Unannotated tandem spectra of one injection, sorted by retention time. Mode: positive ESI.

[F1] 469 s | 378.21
strong (>30%): 335.167 337.182 355.193
medium (5-30%): 89.060 105.070 237.058 255.067 257.083 333.151 336.168 338.185 353.177
weak (<5%): 57.071 95.086 165.036 251.073 331.135 356.195

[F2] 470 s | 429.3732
strong (>30%): 81.070 95.086 97.065 107.086 109.065 109.102 121.101 123.117 135.117 149.133 163.148 191.179 311.295
medium (5-30%): 69.071 119.086 133.101 147.117 189.164

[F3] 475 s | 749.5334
strong (>30%): 245.151 313.213 749.530
medium (5-30%): 160.085 161.057 175.110 177.088 217.120 229.120 243.136 259.167 297.181 311.198 327.192 329.208 381.277 549.386 617.454

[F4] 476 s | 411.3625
strong (>30%): 57.071 69.071 71.086 81.070 83.086 93.070 95.086 105.070 107.086 109.102 121.101 123.117 133.101 135.117 145.101 147.117 157.101 159.117

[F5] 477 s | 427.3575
strong (>30%): 81.070 95.086 107.086 109.101 121.101 123.117 135.117 149.132 177.164
medium (5-30%): 83.086 85.065 119.086 133.101 137.132 147.117 161.132 163.148 203.179

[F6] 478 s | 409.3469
strong (>30%): 81.070 85.065 95.086 107.086 109.101 121.101 133.101 135.117 147.117 161.132 189.164 203.179
medium (5-30%): 119.086 123.117 137.132 149.132 163.148 175.148

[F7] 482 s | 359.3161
strong (>30%): 57.071 71.086 81.070 85.102 95.086
medium (5-30%): 55.055 57.034 67.055 69.071 83.086 97.102 109.102 111.117 123.117
weak (<5%): 93.070 107.086 137.133 341.304

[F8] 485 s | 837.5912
strong (>30%): 837.590

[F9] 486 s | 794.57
strong (>30%): 793.564 794.567
weak (<5%): 794.874

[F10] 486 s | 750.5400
strong (>30%): 750.541
weak (<5%): 177.089

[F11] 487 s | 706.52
strong (>30%): 705.512 706.516

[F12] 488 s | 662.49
strong (>30%): 661.486 662.489

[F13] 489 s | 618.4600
strong (>30%): 617.460 618.463

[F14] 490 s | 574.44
strong (>30%): 574.437
weak (<5%): 63.995 81.070 95.086 107.086 109.102

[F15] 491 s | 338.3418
strong (>30%): 256.263
medium (5-30%): 257.267 338.342
weak (<5%): 83.086 88.076 102.092

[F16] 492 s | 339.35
strong (>30%): 256.263 257.267
medium (5-30%): 88.076
weak (<5%): 55.055 83.086 102.092

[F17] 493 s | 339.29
strong (>30%): 256.263
medium (5-30%): 88.076 257.267 339.287
weak (<5%): 55.055 57.071 83.086 102.092

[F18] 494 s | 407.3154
strong (>30%): 107.086 133.101 161.096 179.107
medium (5-30%): 81.070 93.070 95.086 105.070 109.101 119.086 121.065 135.117 180.110
weak (<5%): 57.071 69.071 121.101 123.117 151.112

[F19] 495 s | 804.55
strong (>30%): 189.016 301.141 413.266 414.269
medium (5-30%): 171.005 302.144
weak (<5%): 172.008 190.019 415.273

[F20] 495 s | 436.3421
strong (>30%): 149.023
medium (5-30%): 57.071 71.086 150.028
weak (<5%): 167.034

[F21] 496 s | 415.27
strong (>30%): 171.005 189.016 190.019 301.140 302.144
medium (5-30%): 172.009 191.020 303.148 415.273
weak (<5%): 57.071 117.835 310.383 354.157 413.075

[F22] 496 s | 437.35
strong (>30%): 149.023
medium (5-30%): 57.071 71.086 150.027
weak (<5%): 167.034

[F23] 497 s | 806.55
strong (>30%): 189.016 301.141 302.144 413.266 414.270 415.272
medium (5-30%): 171.005 172.009 190.019 191.021 303.147 416.275
weak (<5%): 173.011 304.149

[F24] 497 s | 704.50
strong (>30%): 704.500
weak (<5%): 419.225 420.230

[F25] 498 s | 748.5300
strong (>30%): 748.526
weak (<5%): 65.940 81.071 95.086 463.251 464.256

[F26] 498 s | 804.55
strong (>30%): 189.016 301.141 413.266 414.269
medium (5-30%): 171.005 302.144
weak (<5%): 172.010 190.019 315.761 415.272 575.546

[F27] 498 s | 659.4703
strong (>30%): 659.470
weak (<5%): 375.199 376.203

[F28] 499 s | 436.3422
strong (>30%): 149.023
medium (5-30%): 57.071 71.086 89.060
weak (<5%): 95.086 150.027 167.033 365.665

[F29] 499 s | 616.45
strong (>30%): 616.448
weak (<5%): 63.937 331.173 332.176

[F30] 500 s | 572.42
strong (>30%): 572.421
weak (<5%): 64.067 287.146 288.150

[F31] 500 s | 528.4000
strong (>30%): 528.395
weak (<5%): 64.065 243.120

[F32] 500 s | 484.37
strong (>30%): 484.369
weak (<5%): 64.004 64.008 95.086 133.101 199.094

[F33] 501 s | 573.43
strong (>30%): 573.429
weak (<5%): 287.146 288.150

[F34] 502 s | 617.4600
strong (>30%): 617.457
weak (<5%): 64.060 64.064 81.070 95.086 121.101

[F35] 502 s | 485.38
strong (>30%): 485.379
weak (<5%): 65.941

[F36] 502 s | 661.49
strong (>30%): 661.484
weak (<5%): 81.070 95.086 107.086 109.102

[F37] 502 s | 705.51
strong (>30%): 705.510
medium (5-30%): 704.499

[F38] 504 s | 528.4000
strong (>30%): 528.395
weak (<5%): 63.943 89.060 243.120

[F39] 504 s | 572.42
strong (>30%): 572.421
weak (<5%): 65.936 81.071 89.060 287.146

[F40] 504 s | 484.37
strong (>30%): 484.369
weak (<5%): 55.055 81.070 89.060 95.086 199.094

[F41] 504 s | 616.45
strong (>30%): 616.447
weak (<5%): 69.070 81.070 89.060 93.070 95.086 107.086 109.102 119.086 121.102 331.172

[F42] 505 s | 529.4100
strong (>30%): 529.406
weak (<5%): 64.237 165.091

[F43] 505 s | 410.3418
strong (>30%): 57.071 298.216
medium (5-30%): 186.091 299.219 338.248 339.251 410.342
weak (<5%): 58.074 63.937 63.940 69.070 72.045 81.070 95.086 109.102 121.101 151.075 297.204

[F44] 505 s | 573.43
strong (>30%): 573.432
weak (<5%): 81.070

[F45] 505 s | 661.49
strong (>30%): 661.485
weak (<5%): 81.070 93.070 95.086 107.086 109.101 121.101 147.117

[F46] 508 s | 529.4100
strong (>30%): 529.406
weak (<5%): 81.070 93.071 95.086

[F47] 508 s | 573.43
strong (>30%): 573.432
weak (<5%): 109.101 112.087

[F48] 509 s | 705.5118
strong (>30%): 705.510
weak (<5%): 81.070 89.060

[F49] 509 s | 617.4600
strong (>30%): 617.459
weak (<5%): 57.071 67.055 69.070 71.086 81.070 89.060 93.070 95.086 105.070 119.086 121.101 335.220

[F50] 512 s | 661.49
strong (>30%): 661.485
weak (<5%): 57.071 71.086 81.070 89.060 93.070 95.086 105.070 107.086 109.102 119.085 121.101 123.117 145.100 159.116

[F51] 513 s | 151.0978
strong (>30%): 110.072 111.079 151.098
medium (5-30%): 67.030 68.050 69.045 82.066 83.061 84.056 97.076 109.076 122.071 124.087 134.071 135.092
weak (<5%): 70.066 93.045 95.061

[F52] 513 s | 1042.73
strong (>30%): 1041.727 1042.729

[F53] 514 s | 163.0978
strong (>30%): 54.035 81.045 122.071 136.087 163.098
medium (5-30%): 95.061 97.076 107.086 113.964 121.064 121.076 123.079 140.082
weak (<5%): 68.050 82.053 110.071 120.056 146.071

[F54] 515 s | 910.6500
strong (>30%): 909.648 910.651

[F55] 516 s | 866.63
strong (>30%): 865.621 866.625

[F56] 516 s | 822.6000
strong (>30%): 821.596 822.599

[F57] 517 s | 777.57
strong (>30%): 777.570
weak (<5%): 81.070

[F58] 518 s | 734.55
strong (>30%): 733.543 734.547

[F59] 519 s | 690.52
strong (>30%): 690.520
weak (<5%): 81.070

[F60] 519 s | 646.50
strong (>30%): 646.494
weak (<5%): 81.070 95.086 107.086

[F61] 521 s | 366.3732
strong (>30%): 284.295
medium (5-30%): 285.298 366.373
weak (<5%): 83.086 88.076 102.092

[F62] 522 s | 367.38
strong (>30%): 284.295 285.298
medium (5-30%): 88.076 367.376
weak (<5%): 55.055 57.070 83.086 102.092 286.301

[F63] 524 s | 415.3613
strong (>30%): 151.077 191.109
medium (5-30%): 57.071 71.087 95.087 135.082 152.080 177.093 205.124
weak (<5%): 69.071 81.071 83.087 85.103 109.103 149.097 163.077 165.093 192.112

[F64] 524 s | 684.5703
strong (>30%): 89.061
medium (5-30%): 57.071 69.071 71.087 73.066 81.071 83.087 85.103 87.045 97.103 133.087
weak (<5%): 90.065 93.071 95.087 107.087 109.103 117.092 177.113

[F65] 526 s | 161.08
strong (>30%): 120.057 121.065 161.084
medium (5-30%): 68.051 79.030 80.038 93.046 95.062 105.071 107.062 119.062 119.087 133.102 134.073
weak (<5%): 67.030 133.065 135.068 138.068

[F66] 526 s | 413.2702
strong (>30%): 57.071 81.071 95.087 107.087 109.103 123.082 135.119 189.018 301.144
medium (5-30%): 65.941 65.945 69.071 83.087 105.071 121.103 123.118 159.118 171.007

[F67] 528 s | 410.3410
strong (>30%): 57.071 298.216 338.247
medium (5-30%): 186.091 297.204 299.219 339.251 410.341
weak (<5%): 58.074 296.200

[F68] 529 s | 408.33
strong (>30%): 57.071 296.200 338.247
medium (5-30%): 135.080 224.107 297.204 337.239 408.324
weak (<5%): 188.143 250.159 266.153 295.191

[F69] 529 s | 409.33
strong (>30%): 57.071 296.200 298.216 338.247
medium (5-30%): 135.080 186.091 297.204 337.239 339.251 409.328
weak (<5%): 58.074 188.143 224.106 226.122 250.158 266.152

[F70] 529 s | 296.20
strong (>30%): 225.114 296.200
medium (5-30%): 108.045 226.121
weak (<5%): 57.071 184.076 210.090 224.107

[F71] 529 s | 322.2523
strong (>30%): 322.252
medium (5-30%): 251.166
weak (<5%): 57.071 134.096 236.143 250.158 252.170

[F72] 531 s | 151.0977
strong (>30%): 110.071 111.079 151.097
medium (5-30%): 67.030 68.050 69.045 82.066 83.061 84.056 95.061 97.076 109.076 110.083 122.071 124.087 134.071 135.091
weak (<5%): 56.050

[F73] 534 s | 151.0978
strong (>30%): 110.072 111.079 151.098
medium (5-30%): 67.030 68.050 69.045 82.066 83.061 84.056 97.076 109.076 122.071 124.087 134.071 135.092
weak (<5%): 56.050 95.061 95.086

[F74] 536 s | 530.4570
strong (>30%): 86.060 104.071
medium (5-30%): 81.070 87.044 95.086 107.086 109.101 121.101 123.117 135.117 149.132 163.148 205.195
weak (<5%): 93.070 111.117 137.133 177.164 191.179

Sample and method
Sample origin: Euphorbiaceae
Instrument: Q-Exactive Plus
Preparation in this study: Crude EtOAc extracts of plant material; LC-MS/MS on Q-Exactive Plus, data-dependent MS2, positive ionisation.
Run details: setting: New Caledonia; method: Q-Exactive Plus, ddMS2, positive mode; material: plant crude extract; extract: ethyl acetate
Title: New Caledonian Euphorbiaceae part2
